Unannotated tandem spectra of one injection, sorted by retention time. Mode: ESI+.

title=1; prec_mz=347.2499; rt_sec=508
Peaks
[139.1120, 30] / [140.0478, 25] / [147.1129, 28] / [151.1104, 27] / [162.1421, 42] / [163.1471, 27] / [175.1575, 26] / [180.1093, 37] / [183.1346, 25] / [189.1347, 27] /
[189.1621, 31] / [197.1271, 32] / [199.1117, 28] / [207.1395, 28] / [248.2001, 27] / [280.0792, 28] / [282.0977, 29] / [282.9005, 28] / [299.1954, 29] / [301.2195, 35] /
[309.1949, 27] / [309.2544, 28] / [329.2550, 31] / [330.1351, 27] / [345.1070, 28] / [345.1661, 29] / [345.2383, 100] / [345.2783, 39]

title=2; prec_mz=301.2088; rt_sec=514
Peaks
[107.0807, 55] / [121.0949, 53] / [127.1114, 71] / [131.0865, 58] / [133.0809, 55] / [144.0922, 60] / [153.1010, 84] / [171.1328, 70] / [183.1401, 67] / [184.8894, 63] /
[185.1249, 59] / [185.8947, 63] / [193.9354, 56] / [198.0111, 74] / [199.1525, 58] / [207.1740, 56] / [212.2374, 53] / [215.1786, 53] / [223.0912, 53] / [238.1395, 60] /
[240.2293, 56] / [257.1874, 67] / [264.8907, 60] / [267.2312, 55] / [283.1770, 55] / [299.1303, 81] / [299.1838, 100] / [299.3093, 63]

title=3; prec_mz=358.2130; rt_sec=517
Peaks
[97.0129, 24] / [111.0259, 17] / [117.0751, 19] / [134.0951, 18] / [135.0255, 20] / [137.0296, 17] / [144.0897, 20] / [151.0566, 19] / [152.0527, 62] / [155.0697, 21] /
[163.0495, 39] / [178.0663, 36] / [179.0738, 33] / [190.0719, 20] / [213.1485, 21] / [219.0981, 17] / [230.1018, 25] / [238.1454, 17] / [244.1133, 18] / [245.1335, 19] /
[246.1847, 17] / [258.1296, 29] / [260.1460, 20] / [326.1913, 100] / [328.1890, 24] / [341.2042, 24] / [355.2148, 17] / [356.2423, 18]

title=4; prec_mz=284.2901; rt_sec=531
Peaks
[95.0828, 44] / [107.0867, 100] / [111.1192, 68] / [127.1449, 51] / [135.0014, 48] / [136.1237, 53] / [139.1096, 54] / [145.1019, 41] / [148.0945, 53] / [149.1304, 48] /
[169.9941, 54] / [173.1334, 85] / [175.1652, 41] / [180.1759, 49] / [185.1273, 59] / [189.0908, 44] / [194.0238, 49] / [200.1730, 44] / [205.1905, 46] / [207.2080, 45] /
[215.1725, 59] / [228.2327, 64] / [231.8790, 42] / [240.2320, 42] / [243.8855, 60] / [281.2025, 53] / [282.2766, 60]

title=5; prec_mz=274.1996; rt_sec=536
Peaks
[47.8974, 43] / [107.0877, 32] / [121.0992, 60] / [125.0977, 40] / [135.1133, 32] / [160.1286, 28] / [179.9650, 31] / [189.1346, 28] / [189.1647, 30] / [189.7811, 28] /
[191.1772, 82] / [192.1820, 32] / [209.1867, 51] / [210.1865, 28] / [210.2067, 31] / [222.9957, 30] / [234.9193, 36] / [245.1116, 43] / [254.0622, 40] / [255.2318, 100] /
[256.2314, 53] / [257.2346, 28] / [265.1458, 46] / [272.0738, 29] / [272.2938, 31]

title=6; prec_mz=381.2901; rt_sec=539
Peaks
[158.9622, 100] / [179.1037, 76] / [185.1355, 80] / [226.9494, 90] / [251.9477, 70] / [270.0752, 74] / [279.2287, 50] / [301.2366, 72] / [321.1213, 76] / [329.2351, 70] /
[334.1062, 90] / [338.3391, 80] / [357.1752, 72] / [379.2199, 84]

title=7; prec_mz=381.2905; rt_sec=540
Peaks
[143.0809, 80] / [146.1081, 70] / [152.0758, 70] / [187.0549, 78] / [212.1328, 96] / [213.0207, 74] / [215.0558, 70] / [239.1753, 70] / [239.2399, 70] / [267.2653, 100] /
[295.1883, 85] / [306.0256, 96] / [313.0913, 72] / [315.2147, 81] / [323.2290, 70] / [331.2062, 72] / [334.9726, 81] / [335.8656, 78] / [340.9616, 89] / [343.1258, 76] /
[345.2783, 72] / [355.8752, 81] / [366.2551, 76] / [367.2918, 70] / [369.2013, 89] / [379.1312, 85] / [379.2219, 74] / [379.2490, 72]

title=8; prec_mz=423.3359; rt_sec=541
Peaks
[145.1020, 58] / [151.0347, 63] / [155.0897, 44] / [165.0542, 52] / [187.0143, 48] / [203.1094, 51] / [223.0377, 44] / [226.9601, 44] / [234.9929, 46] / [235.1286, 45] /
[239.1509, 46] / [260.2440, 46] / [275.1983, 46] / [288.9409, 44] / [289.9262, 49] / [290.1973, 55] / [295.2775, 39] / [331.2174, 46] / [333.2487, 44] / [337.1107, 44] /
[355.9882, 54] / [370.2501, 42] / [385.2309, 39] / [391.1698, 44] / [393.2507, 62] / [420.2418, 42] / [420.2792, 100] / [421.3242, 40]

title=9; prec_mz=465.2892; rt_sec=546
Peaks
[123.9430, 7] / [151.1129, 8] / [175.0232, 8] / [177.0934, 8] / [204.1089, 7] / [314.1769, 9] / [323.2112, 7] / [335.1620, 11] / [336.7160, 8] / [371.1694, 8] /
[383.7581, 7] / [385.2309, 11] / [391.2234, 17] / [392.2286, 23] / [397.2729, 10] / [417.2768, 25] / [418.2859, 8] / [427.2555, 8] / [429.0953, 8] / [432.2979, 100] /
[433.3043, 22] / [434.3036, 14] / [447.2202, 6] / [447.2870, 15] / [458.1503, 10] / [463.2971, 23] / [463.7782, 12] / [465.2949, 35]

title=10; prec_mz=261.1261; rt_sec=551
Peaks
[173.1014, 67] / [180.9438, 58] / [183.1105, 69] / [189.8171, 100] / [216.9661, 69] / [226.1454, 77] / [240.1307, 69] / [259.1115, 61]

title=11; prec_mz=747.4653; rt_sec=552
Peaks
[161.0140, 8] / [178.1014, 8] / [189.1295, 8] / [219.0641, 7] / [236.0986, 8] / [238.1672, 7] / [241.0784, 6] / [241.1154, 8] / [243.9357, 7] / [249.1132, 6] /
[268.9681, 7] / [307.1027, 8] / [328.2002, 8] / [336.9209, 8] / [343.9045, 6] / [371.1699, 7] / [385.2332, 100] / [386.2357, 27] / [409.2470, 7] / [418.9382, 9] /
[428.2109, 7] / [430.9084, 8] / [472.8998, 7] / [547.8800, 7] / [613.4270, 9] / [633.2811, 8] / [745.0113, 7] / [745.6094, 7]

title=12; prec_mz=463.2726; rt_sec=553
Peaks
[155.1246, 77] / [164.0945, 54] / [173.1331, 64] / [184.8910, 61] / [184.9465, 71] / [243.9391, 64] / [249.1480, 70] / [255.1366, 55] / [257.0406, 57] / [261.1505, 57] /
[263.1805, 64] / [300.2129, 64] / [300.2987, 67] / [300.7126, 67] / [315.0071, 58] / [321.2043, 54] / [346.2264, 51] / [364.0960, 51] / [378.2177, 39] / [383.3107, 52] /
[385.2336, 86] / [393.2908, 57] / [398.9031, 81] / [407.2167, 55] / [415.3172, 62] / [460.3073, 52] / [461.1968, 100]

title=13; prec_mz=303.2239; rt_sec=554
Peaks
[61.8868, 19] / [121.1031, 20] / [130.9887, 14] / [134.1091, 19] / [152.1277, 16] / [164.9726, 18] / [166.0992, 17] / [173.9510, 14] / [175.1105, 20] / [216.1375, 18] /
[217.1980, 19] / [219.1115, 15] / [231.2195, 16] / [233.9145, 19] / [235.0848, 17] / [241.1590, 19] / [242.0406, 14] / [259.2020, 19] / [265.1277, 15] / [270.8844, 15] /
[288.2015, 19] / [298.1403, 14] / [301.1261, 100] / [301.2150, 16] / [301.2409, 19] / [301.3065, 15]

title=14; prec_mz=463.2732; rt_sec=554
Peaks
[153.0545, 56] / [175.0736, 85] / [199.0967, 66] / [220.9358, 60] / [226.9544, 73] / [231.1223, 53] / [255.1389, 69] / [258.0978, 71] / [260.8901, 64] / [273.1425, 73] /
[297.1823, 82] / [308.1921, 100] / [311.1548, 58] / [339.1569, 58] / [343.1745, 61] / [351.2137, 63] / [366.1418, 61] / [378.2066, 100] / [380.1651, 69] / [386.2620, 61] /
[403.3272, 63] / [407.2173, 64] / [410.2228, 64] / [435.3654, 73] / [437.2484, 71] / [439.8448, 56] / [460.3031, 92] / [461.3579, 77]

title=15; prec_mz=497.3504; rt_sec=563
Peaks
[204.1179, 27] / [223.1302, 28] / [226.9498, 100] / [232.1313, 36] / [291.1445, 30] / [327.2268, 33] / [339.2315, 33] / [362.9298, 78] / [363.1891, 34] / [365.2473, 27] /
[379.2580, 29] / [381.2361, 63] / [397.2667, 58] / [398.2809, 56] / [433.3083, 30] / [453.7895, 27] / [455.1217, 36] / [455.3072, 36] / [462.3421, 27] / [465.3365, 86] /
[466.3388, 58] / [479.3474, 73] / [480.3602, 42] / [494.5632, 93] / [495.3107, 30] / [495.3566, 37] / [495.5736, 83] / [495.8339, 30]

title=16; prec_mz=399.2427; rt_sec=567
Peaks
[100.0839, 36] / [105.0686, 36] / [149.1331, 39] / [153.0519, 42] / [159.1165, 44] / [174.0664, 36] / [178.1253, 40] / [217.1897, 40] / [219.1643, 37] / [227.0862, 38] /
[228.2663, 38] / [237.1885, 48] / [265.9592, 36] / [291.2053, 38] / [321.2325, 36] / [327.1555, 49] / [329.2303, 36] / [332.8131, 38] / [363.3138, 44] / [369.2477, 37] /
[378.2465, 40] / [381.3129, 65] / [382.3225, 73] / [397.1518, 42] / [397.1812, 40] / [397.2371, 56] / [397.2808, 64] / [397.3186, 100]

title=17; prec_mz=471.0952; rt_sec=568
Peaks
[116.0544, 24] / [172.1144, 100] / [175.1050, 25] / [195.0929, 21] / [200.9513, 22] / [212.8787, 23] / [226.9632, 28] / [228.2061, 32] / [241.1248, 22] / [255.0629, 27] /
[257.1106, 31] / [261.1792, 27] / [265.9642, 23] / [268.0295, 30] / [272.0809, 21] / [286.0348, 73] / [287.0345, 20] / [288.0299, 18] / [300.0984, 23] / [334.7874, 21] /
[397.2351, 21] / [424.2380, 23] / [469.2936, 79] / [469.3773, 45]

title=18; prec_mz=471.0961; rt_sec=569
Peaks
[116.0523, 37] / [117.0529, 23] / [128.1435, 11] / [137.1569, 12] / [153.0051, 12] / [155.1419, 10] / [172.1166, 100] / [173.0806, 13] / [200.9514, 15] / [204.1063, 11] /
[208.0739, 12] / [217.1568, 9] / [270.0204, 17] / [275.2051, 11] / [283.1320, 11] / [285.0271, 11] / [286.0340, 19] / [288.0330, 18] / [294.9427, 10] / [308.8351, 11] /
[315.2021, 10] / [362.2260, 18] / [395.2901, 9] / [444.2756, 10] / [468.2872, 10] / [468.8214, 13] / [469.2912, 65] / [469.3910, 23]

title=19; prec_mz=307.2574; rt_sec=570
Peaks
[95.0876, 16] / [109.1008, 62] / [122.1060, 19] / [123.1164, 63] / [133.1019, 20] / [135.1143, 28] / [137.0967, 26] / [137.1331, 28] / [145.0992, 30] / [147.1168, 24] /
[149.1316, 28] / [151.1114, 17] / [151.1500, 21] / [159.1155, 18] / [163.1477, 25] / [165.1271, 28] / [165.1679, 17] / [175.1444, 18] / [177.1273, 27] / [177.1644, 30] /
[179.1446, 22] / [197.1515, 19] / [205.1599, 20] / [223.1718, 18] / [243.2105, 69] / [261.2202, 100] / [262.2266, 20] / [305.1570, 83]

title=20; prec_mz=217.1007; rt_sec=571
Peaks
[185.0979, 59] / [215.0912, 100] / [215.1276, 63] / [215.2517, 62]

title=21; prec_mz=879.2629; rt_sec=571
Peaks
[116.0483, 6] / [128.1445, 4] / [147.1155, 3] / [170.1009, 3] / [172.1174, 14] / [173.1167, 5] / [174.1162, 3] / [274.9542, 3] / [285.1850, 3] / [286.0325, 4] /
[362.9232, 3] / [394.2090, 3] / [399.2542, 3] / [471.1056, 100] / [472.1068, 33] / [473.1013, 55] / [474.1050, 14] / [475.0977, 10] / [475.8147, 3] / [483.1880, 4] /
[487.3176, 4] / [499.2780, 4] / [531.3766, 3] / [581.0443, 4] / [599.3528, 4] / [606.9332, 3] / [863.5343, 3] / [875.5305, 4]

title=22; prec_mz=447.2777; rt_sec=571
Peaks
[147.1131, 70] / [159.1131, 70] / [185.1386, 80] / [193.1243, 94] / [212.1563, 74] / [224.9768, 70] / [226.9586, 69] / [243.9400, 76] / [262.8865, 65] / [264.9330, 83] /
[277.1530, 72] / [291.1950, 74] / [293.0897, 65] / [311.2212, 87] / [311.9378, 72] / [330.8591, 76] / [333.1326, 65] / [362.2070, 100] / [376.2481, 93] / [381.3023, 69] /
[405.2435, 65] / [427.3712, 85] / [445.1231, 74] / [445.2911, 69]

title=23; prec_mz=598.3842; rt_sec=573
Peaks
[147.0648, 22] / [158.9639, 21] / [169.1211, 25] / [178.0993, 21] / [199.0936, 21] / [215.1027, 21] / [226.9481, 24] / [227.9475, 20] / [254.1418, 25] / [297.1956, 23] /
[317.0905, 20] / [321.1396, 21] / [341.3369, 23] / [363.9322, 22] / [371.2708, 23] / [378.2192, 22] / [385.1592, 20] / [389.2671, 24] / [461.9348, 28] / [497.3276, 22] /
[587.4094, 20] / [587.9289, 28] / [588.4127, 22] / [595.3106, 32] / [595.3759, 99] / [595.9222, 22] / [596.3810, 100] / [596.4240, 49]

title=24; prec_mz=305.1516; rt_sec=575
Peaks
[95.0830, 30] / [105.0700, 30] / [127.1115, 29] / [138.0954, 30] / [139.0723, 38] / [147.1179, 29] / [149.1015, 30] / [161.1301, 34] / [165.1386, 36] / [173.1538, 50] /
[175.1471, 29] / [187.1450, 27] / [196.1728, 27] / [215.1816, 38] / [226.9422, 29] / [229.0336, 33] / [243.2113, 100] / [244.2062, 27] / [247.2352, 29] / [248.1404, 29] /
[261.2216, 89] / [265.2148, 38] / [289.1745, 35] / [301.0679, 33] / [301.1249, 56] / [302.2075, 34] / [303.1006, 32] / [303.2300, 55]

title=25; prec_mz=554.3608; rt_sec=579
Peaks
[133.0867, 35] / [199.1806, 38] / [217.0745, 30] / [220.9355, 28] / [222.0283, 28] / [225.0394, 52] / [226.9620, 64] / [246.1474, 30] / [314.2407, 32] / [333.1834, 28] /
[352.8935, 31] / [386.2262, 31] / [419.3102, 69] / [431.1437, 33] / [456.3105, 31] / [523.6519, 33] / [543.3986, 40] / [543.8699, 34] / [551.2468, 35] / [551.3533, 100] /
[551.6287, 43] / [552.3527, 83] / [552.6445, 41]

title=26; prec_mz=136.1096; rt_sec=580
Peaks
[105.0557, 13] / [106.0649, 8] / [107.0766, 8] / [119.0799, 7] / [120.0798, 7] / [121.0890, 38] / [122.0869, 5] / [134.0976, 6] / [136.1127, 100]

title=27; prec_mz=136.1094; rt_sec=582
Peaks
[60.0547, 9] / [106.0682, 7] / [120.0777, 6] / [121.0877, 43] / [122.0935, 8] / [123.0950, 5] / [134.0954, 6] / [136.1122, 100]

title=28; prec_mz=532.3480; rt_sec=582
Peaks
[103.0441, 49] / [160.1290, 53] / [177.1185, 63] / [188.1047, 49] / [191.0777, 59] / [197.1302, 49] / [231.0621, 48] / [235.1294, 48] / [254.1389, 67] / [261.9646, 47] /
[302.2847, 51] / [314.2409, 46] / [326.9109, 46] / [341.7748, 59] / [352.6695, 59] / [358.7650, 50] / [363.1689, 50] / [395.2242, 48] / [463.2750, 47] / [521.3535, 91] /
[521.8632, 79] / [522.3779, 57] / [526.3472, 54] / [529.3156, 50] / [529.8157, 49] / [529.8850, 100] / [530.3130, 51] / [530.3904, 48]

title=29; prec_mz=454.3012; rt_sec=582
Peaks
[91.0534, 19] / [119.0858, 80] / [120.0867, 18] / [123.1138, 19] / [158.9777, 17] / [159.1232, 21] / [167.0854, 22] / [181.1420, 21] / [220.1702, 19] / [224.1066, 71] /
[231.0832, 21] / [235.1305, 30] / [241.0260, 19] / [243.1160, 17] / [263.1672, 35] / [301.1336, 20] / [335.2213, 25] / [336.2326, 33] / [338.2410, 19] / [341.2350, 18] /
[346.2336, 19] / [347.1415, 19] / [398.2520, 18] / [400.2634, 18] / [406.1977, 32] / [411.2526, 19] / [413.2659, 100] / [414.2648, 48]

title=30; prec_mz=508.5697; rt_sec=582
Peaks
[122.1089, 93] / [133.0856, 69] / [158.9676, 92] / [162.1348, 92] / [169.9971, 59] / [171.0522, 81] / [172.1341, 73] / [178.1679, 78] / [179.1041, 80] / [191.1493, 97] /
[221.0540, 61] / [237.1181, 97] / [253.0234, 59] / [256.3008, 59] / [257.1873, 68] / [270.3175, 69] / [284.2952, 63] / [306.9006, 83] / [308.9015, 78] / [321.3182, 88] /
[331.1670, 73] / [423.1649, 68] / [437.2273, 63] / [441.8920, 64] / [453.2679, 61] / [492.5244, 61] / [505.3173, 100] / [505.3486, 81]

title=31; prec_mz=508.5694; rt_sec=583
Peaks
[127.0353, 69] / [151.9240, 61] / [152.9609, 57] / [153.0766, 100] / [160.9131, 73] / [188.1003, 91] / [193.1714, 82] / [221.1868, 64] / [226.0917, 54] / [246.8569, 54] /
[256.2658, 61] / [284.3321, 60] / [291.1952, 67] / [324.8919, 84] / [327.1305, 58] / [327.1953, 58] / [332.1601, 63] / [352.7069, 70] / [369.1293, 64] / [374.8869, 61] /
[430.9334, 55] / [449.4500, 58] / [462.7826, 60] / [471.0993, 66] / [499.8521, 55] / [501.3307, 88] / [505.3245, 94] / [505.3665, 55]

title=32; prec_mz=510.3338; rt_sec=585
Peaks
[90.9757, 5] / [122.1003, 10] / [151.1108, 5] / [161.0976, 5] / [172.1186, 5] / [174.9394, 5] / [180.1338, 5] / [227.2394, 5] / [229.2159, 18] / [247.2262, 6] /
[257.2471, 27] / [275.1064, 5] / [307.8744, 6] / [318.7979, 5] / [375.8858, 6] / [408.7771, 5] / [437.2278, 5] / [441.3278, 5] / [471.1343, 6] / [471.7911, 5] /
[481.2745, 6] / [485.3083, 5] / [489.8093, 6] / [495.3444, 6] / [499.3721, 7] / [507.3279, 13] / [508.3240, 7] / [508.5804, 100]

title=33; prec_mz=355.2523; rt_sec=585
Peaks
[97.1022, 100] / [117.0216, 65] / [179.0990, 52] / [213.0968, 64] / [220.9388, 64] / [245.1155, 62] / [266.9682, 70] / [285.2189, 61] / [289.1445, 58] / [330.0383, 57] /
[331.3131, 45] / [335.2431, 59] / [353.2422, 36] / [353.3055, 54]

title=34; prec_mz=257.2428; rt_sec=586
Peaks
[93.0681, 2] / [103.0762, 3] / [104.0812, 3] / [107.0844, 3] / [109.1024, 3] / [115.0751, 3] / [131.1073, 3] / [135.1215, 4] / [137.0966, 5] / [145.1215, 3] /
[149.1359, 3] / [153.1310, 4] / [159.1361, 3] / [167.1409, 3] / [173.1595, 3] / [181.1584, 3] / [187.1647, 3] / [209.1920, 6] / [219.2001, 3] / [227.1646, 3] /
[229.2160, 100] / [230.2214, 17] / [231.2326, 6] / [235.1827, 4] / [247.2279, 32] / [248.2291, 3] / [249.2300, 3] / [257.2465, 30]

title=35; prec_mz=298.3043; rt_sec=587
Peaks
[123.0456, 100] / [138.9788, 91] / [139.1125, 65] / [158.9654, 53] / [159.1185, 97] / [161.0245, 75] / [173.1280, 59] / [228.9498, 65] / [229.2116, 53] / [237.1860, 62] /
[256.2662, 68] / [257.2491, 96] / [258.2535, 66] / [266.9977, 75] / [278.0555, 53] / [283.1793, 66]

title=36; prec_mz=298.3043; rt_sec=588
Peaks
[133.0881, 57] / [134.1048, 54] / [157.9809, 49] / [158.1886, 56] / [163.1172, 42] / [183.1191, 56] / [191.1139, 55] / [206.9684, 46] / [215.9798, 39] / [229.2125, 71] /
[232.2195, 51] / [251.1991, 95] / [257.2489, 100] / [258.2740, 47] / [282.2826, 46] / [296.2503, 47]

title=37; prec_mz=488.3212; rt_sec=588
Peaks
[109.1024, 12] / [144.0782, 10] / [156.1651, 8] / [177.1125, 9] / [210.1153, 11] / [219.2090, 9] / [231.0746, 9] / [319.1465, 7] / [351.2077, 12] / [352.8949, 5] /
[372.2479, 8] / [413.1427, 10] / [413.2664, 100] / [414.2700, 20] / [414.3368, 9] / [444.2387, 9] / [447.2838, 6] / [448.1439, 10] / [455.3302, 8] / [477.8365, 11] /
[478.8463, 10] / [485.2864, 25] / [485.3723, 6] / [485.7866, 15] / [486.2530, 8] / [486.3001, 7] / [486.3527, 10] / [486.8164, 8]

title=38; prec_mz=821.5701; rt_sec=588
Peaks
[103.0382, 7] / [121.0975, 6] / [156.9470, 6] / [158.9720, 6] / [212.0901, 7] / [215.1080, 7] / [223.1602, 6] / [225.1266, 7] / [226.9512, 16] / [243.1443, 8] /
[259.1735, 7] / [294.9330, 6] / [301.1480, 6] / [335.1451, 8] / [335.6736, 6] / [362.9278, 8] / [374.2828, 7] / [413.2706, 32] / [414.2722, 20] / [429.2412, 100] /
[430.2422, 45] / [431.2501, 15] / [431.3139, 43] / [431.9221, 6] / [432.1662, 6] / [432.3132, 8] / [474.9567, 9] / [819.5033, 8]

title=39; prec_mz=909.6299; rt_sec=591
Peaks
[149.0578, 31] / [171.0002, 27] / [182.0995, 32] / [203.1266, 26] / [218.0022, 25] / [221.1368, 31] / [226.9503, 100] / [257.0915, 27] / [265.9609, 26] / [305.0417, 29] /
[328.0489, 25] / [355.2567, 25] / [356.1387, 29] / [362.9211, 37] / [363.9211, 36] / [430.9137, 50] / [436.2791, 28] / [516.3324, 27] / [566.8776, 27] / [579.3949, 26] /
[582.3980, 30] / [627.3856, 27] / [634.8780, 51] / [668.2364, 27] / [675.4063, 30] / [863.4995, 26] / [905.8304, 30] / [906.6932, 27]

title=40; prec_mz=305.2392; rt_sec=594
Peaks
[135.1183, 43] / [146.0964, 52] / [165.1286, 48] / [167.9948, 39] / [189.1461, 54] / [200.0131, 36] / [207.0340, 44] / [209.0401, 44] / [232.0858, 52] / [293.1888, 35] /
[296.8942, 35] / [302.1569, 36] / [303.0882, 44] / [303.1287, 100] / [303.1886, 47]

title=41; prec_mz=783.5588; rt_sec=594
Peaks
[145.1046, 6] / [159.1205, 6] / [238.9082, 6] / [248.1720, 5] / [267.1340, 6] / [281.1732, 5] / [297.0897, 6] / [310.8460, 5] / [311.2952, 5] / [329.2433, 5] /
[337.2245, 6] / [390.2557, 6] / [393.2039, 9] / [393.2974, 100] / [394.1240, 5] / [394.3010, 36] / [394.3650, 8] / [395.2970, 12] / [397.1958, 5] / [399.2450, 6] /
[413.2028, 7] / [413.2681, 50] / [414.2660, 14] / [430.9129, 6] / [446.8887, 6] / [580.8729, 6] / [646.8213, 5] / [758.5975, 5]

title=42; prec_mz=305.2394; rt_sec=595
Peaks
[167.9941, 100] / [174.1481, 42] / [203.1411, 37] / [253.7587, 38] / [265.2445, 38] / [274.1369, 42] / [303.1131, 42] / [303.1427, 42]

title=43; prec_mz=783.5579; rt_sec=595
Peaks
[158.9622, 6] / [187.1100, 6] / [204.1550, 5] / [208.1897, 6] / [220.9330, 5] / [226.9482, 7] / [256.9866, 6] / [305.2229, 5] / [362.9162, 7] / [377.1758, 5] /
[379.9210, 6] / [389.2444, 5] / [389.3587, 5] / [390.2816, 6] / [390.3446, 5] / [391.3184, 5] / [393.2970, 100] / [394.3005, 16] / [413.2639, 49] / [414.2695, 32] /
[415.2826, 6] / [454.2902, 5] / [461.2860, 5] / [472.9029, 6] / [534.2256, 5] / [562.4354, 5] / [588.3597, 5] / [781.5344, 8]

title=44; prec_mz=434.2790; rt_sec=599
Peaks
[161.0144, 7] / [179.1124, 6] / [179.1417, 6] / [180.1099, 7] / [184.8857, 8] / [203.0589, 7] / [203.1440, 7] / [207.1229, 9] / [227.9601, 7] / [252.8687, 7] /
[301.1859, 9] / [318.2404, 7] / [321.1974, 7] / [335.2324, 7] / [355.2614, 6] / [363.8723, 7] / [369.3746, 6] / [393.2975, 100] / [394.3019, 39] / [394.3772, 8] /
[395.2935, 9] / [396.2983, 7] / [411.3162, 8] / [415.2504, 7] / [432.3434, 6] / [434.2840, 30]

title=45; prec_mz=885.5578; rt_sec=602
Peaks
[161.0924, 1] / [189.0228, 1] / [226.9509, 5] / [258.1647, 2] / [287.1611, 2] / [301.1399, 4] / [329.2105, 2] / [362.9247, 4] / [413.2653, 29] / [414.2693, 7] /
[415.2727, 2] / [429.2264, 2] / [430.9151, 2] / [432.2632, 2] / [493.2093, 3] / [494.5639, 2] / [495.2991, 100] / [496.3010, 44] / [497.3048, 6] / [498.3167, 1] /
[498.8961, 4] / [499.9275, 2] / [515.3030, 2] / [536.3323, 2] / [599.3626, 3] / [615.3558, 2] / [883.5612, 10] / [885.5690, 9]

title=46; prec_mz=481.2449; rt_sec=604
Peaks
[127.1498, 3] / [149.0240, 3] / [167.1396, 3] / [171.0056, 2] / [175.1105, 3] / [180.9253, 2] / [189.0156, 4] / [190.0148, 2] / [243.9454, 3] / [264.1662, 4] /
[301.1397, 5] / [337.7986, 2] / [342.2610, 2] / [344.2631, 2] / [363.1588, 3] / [392.2852, 2] / [413.2664, 100] / [414.2701, 47] / [415.2747, 6] / [416.2862, 2] /
[418.7921, 2] / [425.2680, 3] / [438.3036, 2] / [441.2929, 3] / [442.3025, 3] / [454.2942, 2] / [463.3740, 3] / [478.3974, 2]

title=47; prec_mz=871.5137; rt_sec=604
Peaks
[226.9478, 19] / [235.1001, 9] / [235.1306, 15] / [251.1373, 9] / [277.9624, 11] / [311.1163, 10] / [337.8681, 12] / [362.9275, 14] / [367.2090, 9] / [378.3592, 10] /
[387.2170, 9] / [413.2657, 100] / [414.2717, 18] / [430.9080, 8] / [442.8719, 9] / [477.3620, 16] / [481.1363, 10] / [481.2590, 15] / [482.3273, 12] / [497.3951, 10] /
[565.3888, 14] / [567.8900, 11] / [767.4923, 11] / [806.7570, 9] / [824.5407, 8] / [867.5668, 16] / [868.5716, 12] / [869.6002, 15]

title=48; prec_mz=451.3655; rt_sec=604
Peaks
[120.9288, 2] / [189.0144, 2] / [189.0887, 3] / [195.1376, 2] / [208.0002, 2] / [223.0470, 2] / [226.9485, 2] / [239.1083, 2] / [267.1308, 2] / [286.1877, 2] /
[291.1547, 2] / [301.1387, 5] / [363.8265, 2] / [370.9979, 2] / [373.2052, 2] / [379.3509, 2] / [384.1958, 2] / [385.2446, 2] / [409.3366, 2] / [413.2655, 100] /
[413.4659, 2] / [414.2697, 14] / [414.3283, 2] / [415.1523, 2] / [447.2887, 2] / [448.2910, 2] / [448.4974, 2] / [449.1214, 2]

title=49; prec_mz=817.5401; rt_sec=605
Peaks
[142.9765, 7] / [158.9646, 12] / [171.0028, 12] / [200.1144, 7] / [301.1403, 6] / [311.9204, 6] / [362.9288, 8] / [369.8485, 6] / [374.0204, 6] / [405.1877, 7] /
[413.2647, 73] / [414.2672, 27] / [425.2923, 6] / [427.2794, 100] / [428.2839, 13] / [429.2377, 21] / [429.2877, 13] / [430.9132, 7] / [431.2435, 8] / [443.2150, 9] /
[447.2986, 6] / [511.3477, 6] / [610.9113, 6] / [730.0130, 6] / [771.5239, 6] / [786.7755, 6] / [815.5102, 13] / [817.5354, 6]

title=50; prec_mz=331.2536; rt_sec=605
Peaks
[111.0797, 70] / [127.1093, 55] / [135.0142, 55] / [135.1437, 64] / [165.0543, 71] / [165.0978, 59] / [181.1099, 74] / [197.1274, 67] / [265.9642, 61] / [269.2229, 47] /
[270.3244, 47] / [294.2971, 58] / [329.1240, 53] / [329.1782, 79] / [329.2035, 59] / [329.2374, 100]

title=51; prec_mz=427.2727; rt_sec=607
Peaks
[123.1204, 21] / [158.9589, 20] / [165.0926, 22] / [175.1524, 33] / [185.0682, 27] / [189.0146, 20] / [219.1348, 29] / [226.9547, 100] / [257.1138, 20] / [258.1136, 22] /
[284.2951, 22] / [288.9285, 28] / [291.8743, 22] / [301.1420, 31] / [315.1552, 22] / [325.2506, 20] / [350.0544, 22] / [365.1939, 22] / [368.2350, 24] / [370.2503, 23] /
[383.2208, 20] / [385.1783, 24] / [385.2316, 29] / [386.2359, 22] / [391.1740, 24] / [393.3812, 22] / [412.2645, 27] / [425.2502, 21]

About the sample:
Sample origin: Cyanobacteria
Acquired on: maXis
Preparation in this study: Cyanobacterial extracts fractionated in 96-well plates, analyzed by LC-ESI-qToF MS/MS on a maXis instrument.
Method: LC-ESI-qToF MS/MS, maXis
Title: Cyanobacteria
Repository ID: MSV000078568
